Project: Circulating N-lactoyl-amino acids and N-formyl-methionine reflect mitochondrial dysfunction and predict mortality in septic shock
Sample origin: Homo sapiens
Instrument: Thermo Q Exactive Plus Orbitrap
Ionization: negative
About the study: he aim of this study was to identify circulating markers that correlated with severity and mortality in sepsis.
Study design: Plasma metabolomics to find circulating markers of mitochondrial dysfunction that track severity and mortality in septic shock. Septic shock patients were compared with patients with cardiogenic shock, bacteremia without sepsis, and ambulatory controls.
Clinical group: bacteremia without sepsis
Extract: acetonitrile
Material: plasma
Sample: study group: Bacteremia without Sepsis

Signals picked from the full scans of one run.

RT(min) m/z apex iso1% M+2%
3.91 169.834 1.1e5 - -
3.91 286.094 1.1e5 - -
3.91 167.837 1.0e5 - -
3.91 277.110 8.4e4 - -
3.93 262.987 1.2e6 - -
3.93 261.088 1.1e6 12 -
3.93 85.030 7.4e5 - -
3.93 321.064 6.4e5 - -
3.93 262.076 5.5e5 - -
3.93 235.073 3.5e5 - -
3.93 347.172 3.3e5 - -
3.93 325.081 2.7e5 - -
3.93 233.103 1.7e5 - -
3.93 229.145 1.6e5 - -
3.93 423.115 1.6e5 - -
3.93 320.067 1.5e5 - -
3.93 295.121 1.5e5 - -
3.93 335.080 8.5e4 - -
3.93 173.004 8.5e4 - -
3.93 226.072 7.4e4 - -
3.95 269.140 3.3e5 - -
3.95 385.031 2.1e5 - -
3.95 375.087 1.8e5 - -
3.95 170.057 1.6e5 - -
3.95 159.066 8.7e4 - -
3.95 258.098 8.0e4 - -
3.95 387.028 7.5e4 - -
3.97 99.046 1.1e6 - -
3.97 160.062 8.5e5 - -
3.97 279.099 4.7e5 - -
3.97 296.063 4.5e5 - -
3.97 330.138 4.5e5 - -
3.97 215.068 1.7e5 - -
3.97 483.151 1.3e5 - -
3.97 548.236 9.8e4 - -
3.97 341.088 9.4e4 - -
3.97 315.066 8.6e4 - -
3.97 519.099 8.0e4 - -
3.97 236.057 7.7e4 - -
3.99 297.146 1.2e6 - -
